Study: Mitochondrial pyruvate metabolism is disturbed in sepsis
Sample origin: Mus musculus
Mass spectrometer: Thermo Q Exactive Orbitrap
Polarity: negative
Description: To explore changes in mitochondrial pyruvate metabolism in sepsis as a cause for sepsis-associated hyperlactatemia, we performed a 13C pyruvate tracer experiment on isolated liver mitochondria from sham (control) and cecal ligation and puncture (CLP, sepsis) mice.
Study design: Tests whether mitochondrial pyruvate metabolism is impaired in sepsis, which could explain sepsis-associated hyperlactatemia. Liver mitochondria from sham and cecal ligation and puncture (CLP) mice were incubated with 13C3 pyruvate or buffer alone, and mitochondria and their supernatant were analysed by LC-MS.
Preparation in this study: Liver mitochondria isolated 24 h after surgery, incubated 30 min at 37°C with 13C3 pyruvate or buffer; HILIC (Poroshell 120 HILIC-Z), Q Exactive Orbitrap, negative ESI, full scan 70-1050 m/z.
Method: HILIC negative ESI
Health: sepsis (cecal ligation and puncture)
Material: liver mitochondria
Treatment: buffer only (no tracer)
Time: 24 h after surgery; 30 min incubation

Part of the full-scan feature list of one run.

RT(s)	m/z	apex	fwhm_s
526	185.887	1.4e6	9
526	191.019	1.3e6	14
526	439.084	1.3e6	9
526	209.066	1.2e6	5
526	260.975	1.1e6	13
526	156.991	9.4e5	195
526	310.886	8.4e5	6
526	198.917	7.8e5	6
526	168.920	6.7e5	9
526	201.017	6.0e5	8
526	333.865	5.9e5	6
526	296.907	5.7e5	9
527	164.957	5.2e5	11
528	173.056	2.2e6	5
529	152.996	6.8e6	5
530	103.040	1.3e7	5
530	318.227	3.9e6	99
530	124.991	3.8e6	6
530	146.046	2.8e6	39
530	304.211	8.6e5	6
531	321.229	8.2e5	9
531	272.154	5.9e5	5
531	272.136	5.8e5	5
531	332.138	5.2e5	7
531	214.924	4.9e5	6
531	322.169	4.8e5	6
531	292.094	4.3e5	10
532	211.929	5.0e6	8
532	210.931	3.4e6	6
532	134.895	2.4e6	5
532	132.946	1.9e6	7
532	187.884	1.7e6	6
532	189.863	1.6e6	18
532	229.082	1.6e6	13
532	377.084	1.5e6	8
532	189.881	1.0e6	5
532	294.182	9.5e5	6
532	270.139	8.9e5	5
532	232.087	8.1e5	6
532	70.946	8.0e5	5
532	188.866	7.7e5	13
532	293.931	7.6e5	8
532	136.892	7.3e5	5
532	72.943	7.0e5	5
532	134.943	6.8e5	7
532	127.873	6.3e5	5
532	233.077	6.3e5	6
532	163.840	6.2e5	5
532	165.837	6.2e5	5
532	310.105	5.8e5	8
532	234.084	5.8e5	5
532	128.871	5.3e5	5
532	186.887	4.9e5	5
532	184.905	4.8e5	7
532	191.861	4.5e5	18
533	298.141	1.1e6	8
533	130.957	9.0e5	7
533	242.077	8.2e5	11
533	197.022	4.3e5	11
534	139.080	6.2e6	3
534	72.993	1.7e6	119
534	194.095	1.5e6	9
534	154.928	1.1e6	14
534	210.090	1.0e6	9
534	196.092	5.2e5	8
534	379.081	4.9e5	9
534	118.969	4.8e5	7
534	326.063	1.0e6	16
535	115.921	1.1e7	3
535	122.907	4.3e5	28
536	338.107	1.6e6	13
536	228.143	1.1e6	26
536	346.294	5.9e5	9
537	113.024	2.1e6	17
537	243.098	1.5e6	21
538	227.139	9.1e6	27
538	187.072	1.6e6	13
539	204.965	1.1e6	13
539	208.983	7.4e5	12
539	187.001	4.9e5	12
539	185.012	4.2e5	16
540	139.007	9.5e5	12
540	113.024	2.2e6	3
540	138.077	6.3e5	14
541	201.038	5.0e5	40
541	388.063	4.4e5	13
541	138.074	2.5e6	12
542	290.087	1.4e7	12
542	115.921	1.4e7	9
542	203.082	5.6e6	16
542	171.027	2.5e6	16
542	99.009	1.8e6	6
542	205.962	8.4e5	13
542	221.083	7.9e5	12
542	199.022	6.6e5	25
542	278.113	5.9e5	12
542	137.068	5.2e5	12
542	353.081	4.8e5	12
542	372.089	9.3e5	12
543	210.038	7.9e5	13
543	285.084	4.3e5	15
544	113.024	2.3e6	3
544	144.045	9.0e5	20
545	175.024	4.2e5	18
546	99.009	1.7e6	2
547	206.967	6.0e5	75
547	245.113	1.1e7	18
548	147.020	1.1e6	396
551	322.112	1.0e6	13
551	162.020	9.1e5	322
552	100.004	7.5e5	194
552	123.009	4.9e5	209
552	119.035	6.2e6	217
553	229.011	5.8e6	16
553	401.128	4.8e6	128
553	286.089	2.1e6	14
556	259.021	1.2e6	24
557	223.019	1.9e6	174
557	289.032	1.7e6	15
558	122.025	5.9e6	126
558	99.009	2.0e6	20
558	249.054	1.8e6	14
558	136.991	6.2e5	39
558	119.025	4.5e5	228
558	109.029	4.4e5	239
559	202.903	5.4e5	124
562	169.017	1.9e6	39
562	157.012	8.9e5	105
562	300.038	1.6e6	31
562	199.058	5.5e5	44
562	199.027	4.7e5	114
563	307.078	2.8e6	6
563	402.132	7.5e5	124
563	158.893	5.5e5	118
563	283.027	4.2e5	90
564	345.273	6.3e5	76
564	483.132	5.4e5	102
565	117.056	5.7e6	46
566	164.895	5.8e5	158
568	274.128	7.3e5	86
570	99.009	1.8e6	6
570	137.024	6.0e5	246
571	171.006	1.2e7	15
571	237.870	5.8e5	119
573	253.008	6.3e5	21
573	201.904	4.5e5	126
574	360.121	7.5e5	15
574	234.871	5.2e5	125
574	410.060	4.2e5	18
574	306.066	5.7e5	13
575	307.072	5.9e5	17
575	307.073	5.8e5	16
575	134.895	1.2e6	18
577	328.056	8.6e6	16
577	505.269	1.3e6	18
577	272.088	8.6e5	17
577	304.059	5.4e5	13
577	361.994	5.3e5	17
577	613.160	5.1e5	9
577	307.074	4.5e5	9
577	362.992	7.8e5	14
577	189.040	7.3e5	18
577	404.052	5.2e5	14
577	421.074	4.2e5	14
578	101.024	1.1e7	47
578	75.009	1.0e7	115
578	130.944	8.8e6	47
578	92.034	1.2e6	130
579	338.064	4.2e5	13
579	141.015	9.6e5	3
579	306.082	6.1e5	17
580	234.975	1.3e7	12
580	235.108	2.1e6	36
580	238.869	5.7e5	126
580	541.306	5.0e5	16
581	335.134	9.6e5	13
582	117.929	4.1e6	14
582	244.093	5.6e5	13
583	96.970	1.3e7	50
583	166.018	9.1e5	15
583	155.002	1.1e7	10
583	89.024	6.7e6	44
583	300.047	1.9e6	21
584	130.944	9.4e6	14
584	98.025	5.7e5	254
585	288.119	8.1e6	14
585	310.100	7.0e5	15
589	217.082	4.4e5	16
589	125.024	4.5e5	3
590	227.923	4.8e5	20
590	188.962	7.7e5	24
592	78.959	1.1e7	13
592	244.959	5.2e5	15
592	237.014	5.1e5	25
592	234.975	1.0e7	32
592	94.981	7.1e6	13
592	192.988	3.7e6	24
592	232.996	5.6e5	24
592	195.962	5.3e5	18
592	168.944	4.4e5	20
593	220.983	1.2e6	23
593	167.032	8.0e5	24
593	233.994	4.7e5	23
593	274.990	4.6e5	24
595	78.959	1.0e7	14
595	94.981	6.8e6	17
595	139.038	2.2e6	26
595	108.996	1.9e6	26
598	265.118	4.5e6	24
598	160.061	1.4e6	25
598	368.151	5.9e5	111
598	341.107	2.5e6	129
598	162.893	1.4e6	178
598	171.030	1.2e6	98
598	159.894	9.4e5	167
598	240.870	8.4e5	129
598	110.025	5.3e5	172
598	169.050	5.1e5	115
599	114.934	2.0e6	172
599	204.903	6.8e5	137
600	164.002	4.3e5	15
602	338.141	4.3e5	90
603	429.124	7.5e5	117
604	150.056	1.1e6	344
604	136.040	9.4e5	323
604	169.062	9.0e5	173
604	199.072	4.5e5	16
604	201.957	4.3e5	187
605	155.002	1.1e7	23
605	130.944	1.1e7	13
605	185.043	4.5e6	126
605	117.929	4.3e6	31
605	213.037	1.2e6	122
605	145.062	1.1e6	164
605	160.893	9.5e5	176
605	156.895	8.8e5	158
605	149.024	4.3e5	252
605	88.040	4.2e5	17
605	100.040	5.5e5	220
606	130.051	3.2e6	18
608	130.944	1.0e7	2
608	198.905	4.3e5	128
609	302.232	1.6e6	180
609	273.144	4.4e5	13
612	130.944	1.1e7	8
612	199.058	6.3e5	77
613	155.002	1.0e7	3
613	110.976	5.0e5	21
614	117.056	6.9e6	24
615	161.894	5.4e5	184
616	90.019	4.8e6	169
617	188.017	5.6e5	64
619	231.098	1.1e6	16
619	155.002	1.0e7	3
620	662.101	7.7e6	13
620	404.103	5.4e5	76
621	540.053	1.0e6	14
622	101.024	1.3e7	13
622	155.002	1.0e7	3
622	117.056	7.2e6	10
622	234.134	1.9e6	189
624	130.944	1.0e7	5
624	103.039	1.2e6	3
626	155.002	9.8e6	3
626	234.975	5.8e6	35
627	117.929	3.4e6	135
627	322.043	9.3e5	19
628	75.009	9.1e6	90
628	117.056	6.8e6	2
628	86.061	8.2e5	178
628	147.030	6.3e5	9
630	201.088	6.9e5	16
631	155.002	1.0e7	154
631	229.011	6.6e6	23
631	340.116	7.3e5	13
631	146.966	5.7e5	23
631	122.025	5.4e6	156
631	277.121	2.7e6	13
631	313.098	6.2e5	13
631	311.013	4.7e5	17
634	130.944	1.2e7	31
634	89.024	6.0e6	91
634	146.966	6.6e5	6
635	117.056	7.0e6	97
635	143.991	1.8e6	122
642	251.014	5.7e5	69
646	146.966	7.6e5	10
646	147.030	6.1e5	23
646	124.984	4.3e5	54
646	161.913	1.4e6	124
646	405.213	5.6e5	14
647	171.986	1.6e6	51
647	390.230	9.7e5	73
649	238.038	5.7e5	14
650	146.966	7.3e5	5
653	101.024	1.3e7	32
654	182.996	5.7e5	70
655	169.012	5.6e6	131
656	197.006	2.0e6	52
657	118.059	4.2e5	90
660	130.944	1.1e7	6
660	133.050	2.5e6	199
660	205.071	1.2e6	97
660	147.030	5.6e5	16
661	88.012	1.7e6	75
661	88.004	6.9e5	169
661	87.010	1.2e6	2
662	101.024	1.3e7	2
665	155.035	4.7e5	23
671	405.030	8.6e5	18
671	345.008	4.2e5	17
671	647.064	5.8e5	12
672	325.031	6.5e5	17
673	277.085	6.2e5	18
676	155.035	4.9e5	4
677	147.030	5.1e5	7
678	245.113	4.2e6	20
678	293.149	1.2e6	22
678	155.035	5.1e5	4
678	260.022	4.8e5	12
680	309.107	5.8e5	20
683	130.944	1.2e7	25
683	188.092	2.2e6	236
683	147.030	5.9e5	14
683	174.077	5.8e5	25
683	155.035	4.9e5	4
686	232.978	6.0e5	123
686	87.045	1.3e7	21
686	100.934	8.2e6	143
686	362.048	1.7e6	16
686	347.037	7.1e5	16
687	158.046	1.0e6	143
692	154.947	7.1e5	108
693	100.934	8.9e6	49
696	230.158	1.4e6	26
696	466.266	4.6e5	21
697	155.035	6.1e5	13
697	229.155	1.2e7	27
697	99.009	2.8e6	35
700	203.056	2.8e6	65
700	147.030	5.1e5	8
701	130.944	1.3e7	21
701	246.134	4.4e5	159
702	172.958	3.6e6	123
702	184.061	3.4e6	33
702	166.087	2.4e6	1050
702	142.051	1.7e6	123
702	156.066	1.3e6	69
703	155.035	7.1e5	28
705	114.020	7.2e5	325
708	211.022	6.0e5	85
709	259.129	6.1e6	20
710	152.072	4.3e5	242
712	233.102	6.3e5	72
716	183.027	3.7e6	66
716	200.165	2.1e6	105
716	353.160	7.0e5	151
718	185.045	9.8e5	106
718	300.105	7.4e5	14
718	123.045	6.7e5	58
721	170.082	3.0e6	251
721	116.035	9.7e5	120
722	129.056	7.5e6	23
722	111.045	5.2e5	110
722	126.056	4.8e5	96
722	141.019	5.8e5	17
724	147.030	5.2e5	28
727	352.156	5.1e6	164
728	261.127	2.8e6	24
729	171.066	2.4e6	134
730	130.944	1.3e7	3
732	147.030	4.4e5	2
734	130.944	1.3e7	5
734	203.075	2.1e6	43
734	169.050	1.6e6	111
734	220.082	1.1e6	50
734	219.142	8.6e5	188
734	147.030	5.3e5	3
735	189.076	1.6e6	71
735	227.041	6.5e5	120
737	87.009	1.1e7	104
737	101.023	6.3e5	10
737	147.030	5.5e5	3
737	234.097	2.4e6	46
738	280.157	9.2e5	30
738	130.944	1.3e7	3
739	187.061	3.1e6	62
739	99.045	1.1e6	94
739	225.037	6.5e5	26
739	300.191	5.0e5	18
742	103.029	4.4e5	54
743	233.059	4.2e5	16
744	379.134	5.4e6	9
745	347.051	6.0e5	14
745	715.099	4.5e5	14
746	218.139	7.3e6	238
746	693.118	1.8e6	13
746	147.066	1.7e6	67
746	428.058	1.3e6	23
750	268.094	5.2e5	32
